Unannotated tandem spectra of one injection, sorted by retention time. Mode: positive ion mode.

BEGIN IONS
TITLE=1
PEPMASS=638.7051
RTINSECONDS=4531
356.411 40
357.413 100
358.368 58
619.760 3
620.746 5
END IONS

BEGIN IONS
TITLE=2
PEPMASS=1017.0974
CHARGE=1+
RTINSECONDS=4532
291.271 4
477.434 3
605.608 4
661.763 17
671.138 4
687.856 6
688.765 5
689.799 7
716.913 5
717.819 7
733.837 4
745.956 3
749.461 4
778.967 4
913.285 5
938.092 9
941.226 4
943.360 6
957.336 6
959.480 4
961.142 8
964.224 27
973.232 6
981.425 3
982.189 51
999.245 71
1000.239 100
END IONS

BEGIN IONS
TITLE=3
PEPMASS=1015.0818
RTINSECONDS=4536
326.385 4
507.219 6
577.715 3
591.662 6
603.620 9
631.659 8
633.804 6
643.671 4
659.668 44
671.731 4
675.798 5
676.672 5
687.656 38
702.766 4
713.817 5
715.649 30
717.077 4
728.898 5
755.709 4
788.075 6
856.953 6
860.086 4
886.141 4
901.959 5
938.037 5
941.162 11
942.114 9
954.874 7
959.129 7
962.203 11
969.074 4
979.055 9
980.088 81
981.292 5
997.132 69
998.091 100
END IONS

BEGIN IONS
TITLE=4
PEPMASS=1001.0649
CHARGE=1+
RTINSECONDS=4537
927.335 7
948.136 9
966.043 100
983.169 18
984.114 31
END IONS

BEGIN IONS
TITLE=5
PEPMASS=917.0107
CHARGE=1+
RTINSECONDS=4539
882.099 9
898.187 6
899.208 28
900.102 100
END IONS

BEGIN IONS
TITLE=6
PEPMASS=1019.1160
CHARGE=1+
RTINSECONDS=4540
605.734 6
717.873 5
719.846 10
745.873 5
747.851 8
964.030 4
983.268 12
984.247 11
1001.236 100
1002.257 12
END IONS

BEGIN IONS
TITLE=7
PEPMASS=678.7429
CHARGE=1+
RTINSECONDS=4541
272.281 95
282.287 4
300.299 100
310.351 14
338.355 10
340.422 10
356.390 16
548.712 5
590.775 4
660.916 8
661.674 8
678.749 65
END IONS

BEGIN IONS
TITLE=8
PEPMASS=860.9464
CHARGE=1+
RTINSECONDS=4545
843.242 19
844.031 100
END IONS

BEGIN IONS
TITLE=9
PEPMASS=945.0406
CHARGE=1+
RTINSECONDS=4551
909.972 6
926.183 9
927.184 36
928.056 100
END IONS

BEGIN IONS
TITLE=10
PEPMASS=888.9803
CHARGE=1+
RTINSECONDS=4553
854.161 4
855.105 5
869.997 3
871.155 26
872.122 100
END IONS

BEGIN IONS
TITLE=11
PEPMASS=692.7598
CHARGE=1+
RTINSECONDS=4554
272.294 1
282.314 14
286.309 3
300.325 2
328.356 2
338.376 2
352.392 4
356.387 1
370.403 3
380.423 4
408.454 1
412.449 2
436.485 1
454.496 3
496.543 1
520.579 1
538.589 2
562.625 1
604.672 2
674.751 5
675.754 2
692.761 100
END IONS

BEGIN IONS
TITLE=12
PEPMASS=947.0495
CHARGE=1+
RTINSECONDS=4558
928.732 17
929.936 100
END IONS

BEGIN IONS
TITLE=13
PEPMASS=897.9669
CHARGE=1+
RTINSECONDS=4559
295.255 4
337.373 6
351.426 4
379.324 6
407.480 5
477.562 5
491.565 5
505.670 8
519.658 5
533.651 6
547.588 6
561.706 8
575.743 9
589.646 5
603.803 8
617.703 7
631.719 7
645.904 7
659.745 8
673.857 10
687.792 8
701.943 6
715.907 8
729.838 11
743.839 7
757.905 7
771.954 11
785.942 6
795.994 5
799.872 9
814.008 12
824.083 4
828.040 11
842.022 10
880.050 100
880.977 6
END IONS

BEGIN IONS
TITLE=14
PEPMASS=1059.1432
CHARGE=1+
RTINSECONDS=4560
493.439 4
535.800 4
759.935 5
787.809 6
802.978 4
806.629 6
836.142 3
877.911 3
959.777 3
983.208 7
996.282 6
998.943 3
999.981 5
1002.948 6
1004.134 4
1006.203 12
1024.059 60
1024.887 5
1041.208 52
1042.153 100
END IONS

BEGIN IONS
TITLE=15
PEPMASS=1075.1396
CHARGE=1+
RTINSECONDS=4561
577.673 8
649.879 7
663.723 7
675.851 6
688.761 14
689.785 21
690.886 39
716.888 7
717.910 9
719.107 8
774.170 11
774.907 15
775.961 27
802.008 14
823.085 11
950.192 7
963.178 7
987.249 9
992.244 8
994.142 7
997.903 11
1004.343 17
1005.336 10
1010.302 56
1012.319 18
1016.328 12
1019.271 10
1022.219 45
1024.340 15
1028.005 49
1038.533 8
1039.307 7
1040.292 28
1047.168 6
1057.176 100
1058.147 45
END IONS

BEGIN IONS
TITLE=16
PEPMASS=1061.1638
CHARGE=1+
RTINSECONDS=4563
1025.312 11
1026.345 8
1042.707 10
1043.335 100
1044.244 7
END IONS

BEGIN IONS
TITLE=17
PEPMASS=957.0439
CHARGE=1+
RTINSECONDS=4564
340.388 3
536.677 3
690.886 3
774.895 5
817.054 4
830.888 4
859.012 10
873.163 5
899.118 8
915.030 4
921.264 8
922.154 34
923.202 4
925.203 3
938.544 8
939.204 51
940.135 100
END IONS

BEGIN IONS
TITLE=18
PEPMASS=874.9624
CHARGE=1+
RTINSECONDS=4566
110.095 1
153.060 1
167.966 1
184.073 13
242.305 2
272.860 1
300.327 1
349.702 1
356.386 2
356.991 1
384.148 1
562.630 3
587.395 2
674.810 2
813.554 1
838.175 1
856.954 5
874.965 100
END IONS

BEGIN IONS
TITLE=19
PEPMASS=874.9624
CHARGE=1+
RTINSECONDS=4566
356.422 3
575.611 8
577.673 4
601.652 5
603.714 4
618.703 3
689.760 5
857.005 41
857.983 100
858.599 4
END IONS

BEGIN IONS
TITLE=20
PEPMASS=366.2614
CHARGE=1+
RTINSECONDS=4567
97.066 4
144.022 4
184.095 4
198.180 8
238.068 3
247.185 6
254.194 6
262.183 3
264.052 4
270.306 4
278.342 5
282.264 3
290.159 5
292.331 10
303.373 5
306.251 7
307.298 6
309.124 100
311.315 9
320.304 8
324.355 9
340.134 20
349.334 22
350.282 8
END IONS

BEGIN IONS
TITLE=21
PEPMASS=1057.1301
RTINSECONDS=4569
280.987 6
300.298 5
339.370 4
373.294 4
519.734 6
619.693 4
647.601 6
661.936 4
675.771 4
700.116 4
733.772 4
747.005 5
771.156 12
788.847 6
803.723 6
804.661 7
817.956 4
845.545 5
847.548 9
875.597 7
880.037 6
884.896 6
885.963 4
944.196 6
955.966 6
982.182 7
983.350 8
984.186 10
986.334 5
1004.279 27
1011.187 4
1021.371 28
1022.247 56
1039.302 86
1040.249 100
1041.056 5
END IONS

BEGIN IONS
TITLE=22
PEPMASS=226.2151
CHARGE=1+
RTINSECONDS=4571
57.963 26
100.097 57
123.161 11
141.148 21
149.061 4
152.179 20
169.192 53
173.172 4
180.199 81
181.232 6
194.247 9
208.251 100
209.224 30
END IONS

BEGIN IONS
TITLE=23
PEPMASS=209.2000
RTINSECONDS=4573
139.138 10
149.042 100
167.024 59
191.124 73
209.198 21
END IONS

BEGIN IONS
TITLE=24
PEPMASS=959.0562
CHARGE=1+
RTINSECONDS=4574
923.228 3
924.107 15
940.403 6
941.199 35
942.074 100
END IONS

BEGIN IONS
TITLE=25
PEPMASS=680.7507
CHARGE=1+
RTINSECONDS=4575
339.381 3
356.387 47
357.390 100
358.393 50
END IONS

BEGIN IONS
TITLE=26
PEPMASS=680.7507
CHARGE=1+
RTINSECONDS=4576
357.435 100
358.402 50
END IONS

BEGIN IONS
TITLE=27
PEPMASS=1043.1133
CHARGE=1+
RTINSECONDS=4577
687.756 5
969.267 9
990.155 16
1007.408 10
1008.247 100
1025.312 16
1026.235 26
END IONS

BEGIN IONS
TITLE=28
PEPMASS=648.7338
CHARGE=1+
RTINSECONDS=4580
648.291 13
648.919 100
END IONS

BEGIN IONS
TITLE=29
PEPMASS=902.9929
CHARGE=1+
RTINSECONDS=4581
590.797 6
591.764 5
603.645 16
646.900 3
885.265 35
886.107 100
END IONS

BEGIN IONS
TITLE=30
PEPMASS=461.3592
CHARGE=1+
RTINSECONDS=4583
99.132 59
141.104 75
149.092 11
155.114 63
288.334 6
289.256 96
303.151 100
307.179 48
321.238 39
403.311 5
443.277 8
END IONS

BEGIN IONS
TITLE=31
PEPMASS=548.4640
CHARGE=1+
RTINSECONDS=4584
107.906 17
134.884 15
232.945 18
288.111 18
319.668 19
368.302 19
418.277 17
490.334 100
491.485 17
END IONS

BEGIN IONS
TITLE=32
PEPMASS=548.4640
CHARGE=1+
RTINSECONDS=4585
178.871 6
220.232 4
248.206 4
265.191 23
291.231 5
296.941 7
305.088 4
313.334 11
324.303 7
325.327 4
340.320 8
343.238 7
362.178 14
369.824 8
418.267 4
446.413 6
447.107 6
462.742 7
474.394 7
475.353 14
477.282 8
488.324 11
489.253 6
490.421 92
493.070 9
502.743 9
505.438 6
512.222 12
513.222 9
517.188 7
519.615 5
521.446 7
522.241 7
530.473 100
531.422 54
540.000 13
END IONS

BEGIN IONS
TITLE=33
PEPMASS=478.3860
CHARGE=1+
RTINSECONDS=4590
124.057 6
139.089 4
167.112 4
168.076 24
195.182 4
242.232 5
252.178 7
254.187 4
277.170 4
283.297 3
294.330 5
301.353 4
348.274 6
364.291 6
378.426 4
379.328 6
382.278 9
391.236 4
392.433 6
399.822 8
402.426 6
404.255 5
405.471 10
408.409 8
418.320 12
420.385 9
421.245 15
432.527 9
436.468 9
440.525 3
443.529 7
446.406 14
451.530 6
460.338 100
461.340 43
462.333 20
END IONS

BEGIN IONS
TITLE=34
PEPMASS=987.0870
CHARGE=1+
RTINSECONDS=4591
631.565 5
659.671 11
687.698 14
951.815 5
968.399 9
969.416 53
970.113 100
END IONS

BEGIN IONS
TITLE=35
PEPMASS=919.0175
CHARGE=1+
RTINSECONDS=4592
270.263 3
562.694 6
576.779 10
619.717 3
633.661 4
680.800 11
733.715 5
815.328 4
860.271 4
863.127 4
873.015 7
899.978 8
901.073 33
902.036 100
919.021 64
END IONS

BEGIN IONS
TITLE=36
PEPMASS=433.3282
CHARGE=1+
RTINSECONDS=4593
127.103 82
141.073 100
148.960 30
274.181 9
275.108 93
289.064 100
289.718 4
293.116 31
307.179 29
321.020 13
322.931 13
415.385 13
416.202 5
424.927 4
END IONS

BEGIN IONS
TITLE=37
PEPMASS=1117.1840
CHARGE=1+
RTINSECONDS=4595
655.611 11
823.528 12
862.865 13
874.969 11
892.190 19
892.984 15
947.909 11
963.500 11
968.211 13
969.041 12
985.232 11
990.739 17
992.249 13
1006.581 24
1010.282 12
1027.529 13
1029.344 10
1032.160 23
1034.101 39
1046.226 14
1050.364 15
1052.050 44
1053.628 10
1054.352 12
1057.223 16
1058.384 14
1064.101 41
1066.216 23
1068.117 11
1075.131 19
1081.687 23
1082.319 64
1083.326 14
1087.288 15
1099.285 100
1100.272 53
END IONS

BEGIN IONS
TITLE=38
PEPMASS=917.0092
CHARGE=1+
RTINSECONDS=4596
871.189 3
882.201 4
898.176 5
899.220 28
900.176 100
END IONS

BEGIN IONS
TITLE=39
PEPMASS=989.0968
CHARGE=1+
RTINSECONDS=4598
197.190 5
352.678 3
356.435 7
372.361 6
605.794 4
633.006 7
633.769 8
661.675 5
687.741 3
689.577 9
715.698 11
716.707 5
717.893 6
756.228 4
835.103 4
960.057 3
970.201 6
971.240 38
972.091 100
END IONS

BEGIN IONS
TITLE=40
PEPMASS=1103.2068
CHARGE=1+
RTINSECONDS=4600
1067.521 11
1068.450 7
1085.285 100
1086.359 5
END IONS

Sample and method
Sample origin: Homo sapiens
Mass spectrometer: LTQ Orbitrap Velos
Study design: Primary human microvascular endothelial cells were infected with icMERS-CoV or mock-treated, and lipids were profiled over a 0 to 48 h time course. The design compares infected cells with time-matched mock controls to capture the host lipidome response.
This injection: extract: MPLEx chloroform phase (lipids); treatment: mock infection; material: primary human microvascular endothelial cells; method: lipidomics, positive mode, HSS T3 column, LTQ Orbitrap Velos; time: 12 h
Dataset: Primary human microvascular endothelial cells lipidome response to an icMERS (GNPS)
